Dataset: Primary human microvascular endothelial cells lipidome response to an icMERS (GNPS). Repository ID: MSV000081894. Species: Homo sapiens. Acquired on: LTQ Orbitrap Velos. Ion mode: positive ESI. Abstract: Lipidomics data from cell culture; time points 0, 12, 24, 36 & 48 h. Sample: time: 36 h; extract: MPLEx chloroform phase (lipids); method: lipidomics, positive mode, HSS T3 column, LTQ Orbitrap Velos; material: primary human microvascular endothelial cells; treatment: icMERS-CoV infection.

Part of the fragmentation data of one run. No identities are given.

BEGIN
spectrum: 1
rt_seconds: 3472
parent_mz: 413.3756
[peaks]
133.116 [30],
135.142 [32],
147.192 [44],
149.140 [29],
159.126 [138],
161.207 [33],
163.204 [37],
173.202 [39],
175.125 [34],
187.155 [26],
189.197 [26],
191.150 [57],
199.225 [24],
201.193 [41],
205.222 [28],
215.170 [74],
217.273 [34],
227.220 [90],
233.245 [29],
241.114 [34],
245.262 [21],
259.220 [27],
269.281 [24],
273.316 [72],
283.290 [51],
287.206 [25],
297.319 [144],
301.263 [38],
303.356 [44],
311.383 [26],
313.354 [57],
329.325 [32],
331.326 [78],
394.671 [112],
395.426 [999],
396.412 [294]
END

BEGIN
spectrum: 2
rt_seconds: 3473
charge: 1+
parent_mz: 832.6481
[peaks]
125.000 [24],
146.981 [77],
184.073 [999],
185.077 [25],
255.230 [21],
269.246 [111],
309.277 [105],
627.533 [31],
649.512 [196],
773.501 [35]
END

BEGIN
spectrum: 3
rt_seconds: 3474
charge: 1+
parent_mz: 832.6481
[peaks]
184.139 [160],
269.313 [90],
309.315 [100],
355.154 [20],
647.592 [109],
649.530 [142],
691.614 [67],
747.790 [95],
773.569 [999],
774.738 [139],
789.518 [80],
797.793 [33],
814.860 [70],
815.769 [60]
END

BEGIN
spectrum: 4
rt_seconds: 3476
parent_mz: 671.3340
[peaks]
193.122 [25],
295.336 [376],
296.273 [224],
331.249 [35],
339.944 [117],
340.885 [38],
341.980 [80],
397.368 [61],
614.713 [47],
615.614 [129],
617.663 [21],
637.755 [52],
653.117 [147],
654.175 [999],
654.916 [33]
END

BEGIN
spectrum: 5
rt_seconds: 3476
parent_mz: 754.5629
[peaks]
93.069 [22],
95.085 [41],
107.085 [21],
121.101 [39],
135.116 [24],
164.008 [22],
266.283 [37],
267.287 [47],
363.288 [29],
364.261 [136],
365.264 [174],
366.266 [81],
389.304 [483],
390.307 [999],
391.310 [733],
613.558 [80],
736.552 [20]
END

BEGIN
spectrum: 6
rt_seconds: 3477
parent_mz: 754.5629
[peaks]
266.328 [33],
267.297 [37],
363.422 [24],
364.338 [793],
365.299 [999],
366.264 [456],
389.351 [233],
390.337 [495],
391.312 [393],
392.259 [49],
440.494 [35],
613.604 [397],
695.531 [24],
711.489 [36],
735.748 [60],
736.611 [376]
END

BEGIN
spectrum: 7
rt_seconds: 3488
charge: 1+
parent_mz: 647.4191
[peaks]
423.170 [50],
479.233 [334],
535.295 [717],
591.357 [999],
647.420 [802]
END

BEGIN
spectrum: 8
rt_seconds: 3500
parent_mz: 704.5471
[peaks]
95.085 [36],
97.101 [43],
109.101 [30],
111.116 [38],
184.073 [318],
185.076 [33],
227.200 [546],
255.231 [89],
265.252 [21],
266.284 [26],
267.287 [26],
283.262 [108],
311.293 [588],
313.273 [432],
314.276 [621],
315.279 [369],
339.288 [595],
340.291 [999],
341.294 [618],
364.259 [92],
365.263 [151],
366.266 [82],
390.276 [57],
391.279 [108],
392.281 [72],
563.538 [219],
686.535 [43]
END

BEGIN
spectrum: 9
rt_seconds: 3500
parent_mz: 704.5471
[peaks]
184.079 [33],
227.206 [104],
255.298 [22],
283.318 [31],
311.316 [184],
313.298 [60],
314.296 [101],
315.319 [50],
339.313 [125],
340.338 [201],
341.323 [122],
364.286 [539],
365.314 [864],
366.304 [511],
390.303 [353],
391.299 [576],
392.296 [451],
393.359 [23],
563.585 [999],
648.518 [22],
685.902 [34],
686.627 [496],
687.654 [33]
END

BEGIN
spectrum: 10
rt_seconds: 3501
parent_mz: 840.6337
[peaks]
184.068 [495],
185.028 [114],
186.034 [42],
655.567 [999]
END

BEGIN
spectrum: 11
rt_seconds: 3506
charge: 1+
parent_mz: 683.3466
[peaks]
291.280 [127],
309.313 [864],
309.962 [30],
340.030 [252],
537.642 [47],
552.661 [29],
559.616 [21],
627.627 [103],
664.830 [61],
666.210 [999],
666.923 [22]
END

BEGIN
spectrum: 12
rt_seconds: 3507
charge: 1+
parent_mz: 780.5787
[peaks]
390.354 [615],
391.287 [701],
392.267 [288],
393.282 [23],
394.297 [20],
639.582 [999],
761.674 [30],
762.614 [190]
END

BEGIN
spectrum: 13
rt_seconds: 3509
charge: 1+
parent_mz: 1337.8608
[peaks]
530.424 [105],
557.528 [58],
566.692 [151],
629.712 [121],
630.612 [877],
647.655 [191],
648.545 [94],
744.841 [53],
754.936 [66],
768.527 [105],
770.720 [546],
771.728 [229],
772.660 [999],
786.970 [80],
797.750 [52],
800.708 [149],
809.665 [87],
851.716 [151],
853.699 [83],
898.840 [67],
954.953 [380],
971.115 [128],
971.723 [142],
972.723 [169],
1053.712 [58],
1084.283 [68],
1116.785 [555],
1133.031 [106],
1134.151 [51],
1134.779 [496],
1162.243 [49],
1175.272 [239],
1175.977 [70],
1240.021 [93],
1319.839 [804],
1329.117 [61]
END

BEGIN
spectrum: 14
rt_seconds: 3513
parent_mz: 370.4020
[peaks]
135.142 [600],
215.207 [635],
232.114 [258],
233.105 [692],
234.210 [999],
287.339 [528],
288.225 [655],
314.350 [728],
333.657 [248],
335.323 [414],
356.114 [258]
END

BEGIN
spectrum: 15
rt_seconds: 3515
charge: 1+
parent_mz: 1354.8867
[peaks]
566.602 [173],
567.589 [85],
669.473 [23],
746.546 [32],
747.671 [21],
770.727 [68],
771.779 [103],
786.774 [50],
787.682 [116],
788.720 [999],
789.788 [717],
790.725 [26],
812.967 [31],
814.845 [22],
1151.974 [58],
1338.078 [22]
END

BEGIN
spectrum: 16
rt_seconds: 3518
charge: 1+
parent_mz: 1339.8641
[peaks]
566.833 [21],
567.660 [33],
568.585 [86],
612.731 [53],
631.721 [73],
649.807 [34],
760.594 [45],
762.505 [29],
772.648 [999],
773.717 [125],
774.779 [346],
787.766 [21],
788.789 [586],
789.547 [26],
797.672 [21],
800.706 [40],
848.938 [23],
900.849 [30],
913.342 [31],
956.956 [45],
973.234 [78],
974.226 [30],
1016.935 [43],
1055.941 [27],
1072.871 [22],
1084.120 [36],
1118.220 [61],
1119.058 [58],
1136.874 [46],
1155.095 [20],
1157.143 [23],
1180.828 [37],
1194.949 [25],
1242.482 [33],
1310.192 [31],
1322.043 [180]
END

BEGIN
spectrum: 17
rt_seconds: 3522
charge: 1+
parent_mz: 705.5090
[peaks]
184.147 [250],
365.283 [23],
563.669 [106],
564.629 [171],
565.582 [999],
647.389 [59],
648.603 [50],
649.483 [22],
650.494 [65],
661.436 [149],
687.787 [37],
688.683 [137],
689.688 [86]
END

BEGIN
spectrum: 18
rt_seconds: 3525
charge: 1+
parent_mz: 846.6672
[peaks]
184.040 [726],
309.352 [47],
506.247 [28],
526.367 [26],
562.211 [30],
564.381 [47],
580.394 [28],
659.719 [57],
660.734 [85],
661.672 [952],
663.643 [21],
705.635 [999],
786.771 [55],
787.612 [244],
788.674 [836],
810.847 [26],
811.813 [52],
828.751 [108],
829.785 [132]
END

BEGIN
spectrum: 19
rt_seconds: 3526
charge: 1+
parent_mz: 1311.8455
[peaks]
524.597 [24],
566.554 [112],
703.452 [22],
746.749 [999],
760.725 [24],
772.694 [177],
773.779 [28],
774.733 [44],
788.695 [563],
796.751 [23],
928.870 [56],
971.553 [27],
1090.897 [26],
1210.425 [26],
1256.030 [22],
1293.596 [71],
1294.235 [44]
END

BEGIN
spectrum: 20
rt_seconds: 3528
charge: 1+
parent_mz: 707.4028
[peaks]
184.141 [21],
237.181 [25],
321.986 [350],
322.999 [130],
333.363 [124],
334.362 [239],
351.379 [400],
352.372 [999],
689.405 [39],
690.730 [294],
691.396 [779]
END

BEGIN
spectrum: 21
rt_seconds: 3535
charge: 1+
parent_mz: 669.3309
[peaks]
277.344 [38],
283.280 [102],
295.313 [371],
311.310 [116],
312.307 [43],
340.017 [130],
538.573 [22],
557.475 [93],
613.524 [999],
614.223 [27],
650.789 [129],
652.156 [608]
END

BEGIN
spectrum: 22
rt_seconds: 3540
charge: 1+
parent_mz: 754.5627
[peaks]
361.289 [132],
362.286 [254],
363.303 [159],
365.294 [42],
384.461 [23],
390.332 [113],
392.313 [683],
393.318 [999],
394.285 [539],
613.575 [449],
735.663 [48],
736.611 [351]
END

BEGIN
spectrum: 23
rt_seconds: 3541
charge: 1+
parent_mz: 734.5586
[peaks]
184.045 [999],
294.291 [302],
448.332 [21]
END

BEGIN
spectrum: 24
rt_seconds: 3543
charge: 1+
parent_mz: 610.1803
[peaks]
147.065 [61],
149.044 [168],
221.084 [352],
225.042 [21],
239.094 [99],
266.998 [160],
281.050 [239],
283.263 [21],
285.009 [265],
299.061 [148],
326.965 [34],
344.975 [40],
355.069 [999],
400.983 [178],
415.035 [103],
418.994 [51],
489.054 [21]
END

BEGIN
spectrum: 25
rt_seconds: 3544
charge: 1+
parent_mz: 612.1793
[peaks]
147.065 [64],
149.044 [200],
150.043 [28],
151.041 [52],
221.083 [363],
222.085 [98],
223.080 [137],
239.094 [104],
241.091 [36],
264.268 [89],
266.998 [115],
267.998 [45],
268.995 [85],
281.050 [172],
282.050 [83],
283.047 [145],
285.009 [194],
286.009 [88],
287.006 [128],
299.061 [118],
300.061 [39],
301.058 [95],
346.972 [28],
355.069 [600],
356.069 [420],
357.066 [999],
400.983 [64],
401.983 [55],
402.981 [183],
415.035 [43],
416.034 [34],
417.034 [138],
420.991 [44],
491.050 [30],
499.332 [36],
555.391 [29]
END

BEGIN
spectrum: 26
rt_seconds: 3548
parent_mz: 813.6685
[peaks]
184.035 [999],
185.046 [235],
186.057 [61],
628.688 [24],
753.517 [76],
754.680 [48],
794.924 [46],
795.794 [203]
END

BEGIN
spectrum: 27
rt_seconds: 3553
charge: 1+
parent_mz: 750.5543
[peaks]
184.207 [158],
185.141 [24],
186.053 [26],
347.141 [26],
364.254 [427],
386.341 [97],
387.437 [340],
390.357 [514],
490.269 [20],
565.563 [202],
578.522 [27],
579.759 [37],
606.835 [32],
607.675 [444],
608.697 [357],
609.770 [999],
625.689 [60],
627.737 [27],
645.798 [91],
653.161 [52],
663.628 [820],
664.659 [28],
671.073 [42],
694.607 [24],
707.757 [600],
716.876 [32],
732.117 [96],
732.819 [429],
733.885 [98]
END

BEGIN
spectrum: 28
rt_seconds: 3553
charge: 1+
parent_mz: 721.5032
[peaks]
179.203 [21],
184.073 [999],
185.077 [207],
186.075 [36],
327.681 [24],
495.273 [50],
524.295 [24],
551.326 [58],
564.580 [23],
581.537 [153],
607.387 [59],
654.258 [34],
691.169 [30]
END

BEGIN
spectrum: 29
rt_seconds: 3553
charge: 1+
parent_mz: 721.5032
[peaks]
184.060 [818],
185.185 [140],
424.450 [25],
465.454 [37],
483.522 [27],
489.396 [25],
551.563 [40],
579.623 [128],
580.639 [667],
581.601 [964],
601.664 [21],
607.527 [21],
634.844 [23],
661.283 [20],
663.528 [999],
703.794 [36],
704.759 [41],
705.418 [57]
END

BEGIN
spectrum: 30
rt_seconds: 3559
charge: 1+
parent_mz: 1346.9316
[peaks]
343.414 [58],
399.447 [68],
435.964 [45],
501.084 [43],
518.488 [40],
622.866 [88],
638.699 [155],
639.887 [113],
640.685 [21],
641.769 [33],
656.722 [350],
657.782 [580],
662.850 [41],
664.721 [27],
666.524 [53],
685.515 [26],
699.834 [29],
762.884 [136],
763.849 [203],
818.776 [47],
820.014 [143],
861.004 [54],
862.498 [38],
955.758 [37],
981.838 [500],
982.495 [110],
998.482 [69],
1023.009 [33],
1084.761 [182],
1107.969 [32],
1143.326 [238],
1144.051 [999],
1145.685 [23],
1185.004 [50],
1330.384 [43]
END

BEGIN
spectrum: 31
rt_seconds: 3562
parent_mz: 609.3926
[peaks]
355.083 [211],
496.304 [34],
497.334 [82],
552.497 [270],
553.372 [999],
591.622 [43]
END

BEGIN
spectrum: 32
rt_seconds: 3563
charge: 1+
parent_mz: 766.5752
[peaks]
184.115 [31],
280.310 [29],
361.322 [20],
364.281 [34],
378.276 [999],
378.936 [27],
389.341 [402],
390.287 [80],
403.409 [20],
404.326 [31],
406.380 [97],
625.597 [46],
748.663 [169]
END

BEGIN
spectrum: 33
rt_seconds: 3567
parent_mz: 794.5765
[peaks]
132.138 [330],
164.008 [30],
184.073 [999],
631.561 [23],
653.546 [157]
END

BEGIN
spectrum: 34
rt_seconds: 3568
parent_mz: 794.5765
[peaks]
184.066 [356],
264.264 [22],
405.255 [33],
406.289 [21],
607.572 [28],
609.594 [47],
610.663 [20],
639.757 [21],
653.558 [999],
734.643 [66],
735.624 [88],
751.506 [204],
776.708 [37]
END

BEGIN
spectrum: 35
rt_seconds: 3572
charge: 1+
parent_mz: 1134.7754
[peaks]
612.757 [23],
630.637 [475],
648.703 [99],
792.735 [66],
810.639 [61],
954.741 [166],
971.828 [41],
972.787 [116],
1116.833 [999]
END

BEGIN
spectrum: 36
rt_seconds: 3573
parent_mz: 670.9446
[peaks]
161.152 [35],
211.115 [33],
225.249 [34],
283.262 [662],
284.266 [999],
285.269 [492],
311.293 [583],
312.297 [960],
313.300 [481],
329.672 [34],
375.433 [36],
438.140 [37],
566.032 [30],
566.060 [30],
619.898 [33]
END

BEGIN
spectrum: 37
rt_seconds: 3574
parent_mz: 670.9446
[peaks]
283.306 [546],
284.276 [766],
285.272 [485],
286.334 [23],
311.299 [619],
312.283 [999],
313.320 [488],
314.349 [40],
387.451 [42],
397.303 [74],
411.470 [39],
425.469 [59],
453.452 [24],
523.596 [183],
537.629 [74],
614.674 [130],
652.763 [125],
653.495 [208],
654.513 [124]
END

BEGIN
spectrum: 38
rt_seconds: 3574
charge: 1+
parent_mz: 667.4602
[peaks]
102.992 [25],
199.215 [29],
201.778 [26],
232.871 [25],
297.762 [23],
334.824 [24],
361.180 [21],
405.358 [24],
418.346 [25],
441.206 [105],
442.212 [166],
443.215 [102],
465.993 [24],
495.255 [30],
496.268 [67],
497.270 [445],
498.273 [999],
499.276 [682],
553.333 [136],
554.336 [532],
555.338 [693],
610.396 [64],
611.401 [172],
667.462 [51]
END

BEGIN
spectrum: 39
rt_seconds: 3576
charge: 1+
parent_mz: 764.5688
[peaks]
184.086 [999],
185.097 [270],
186.173 [110],
404.423 [67],
571.598 [21],
578.595 [29],
579.610 [591],
584.760 [123],
605.869 [42],
663.547 [102],
665.512 [23],
748.097 [23]
END

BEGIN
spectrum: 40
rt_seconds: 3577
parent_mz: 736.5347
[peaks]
184.073 [999],
185.076 [234],
186.077 [70],
227.200 [36],
228.203 [38],
266.283 [172],
283.263 [82],
284.266 [96],
292.299 [42],
294.315 [68],
311.295 [25],
312.299 [23],
495.264 [52],
551.327 [100],
607.396 [21]
END
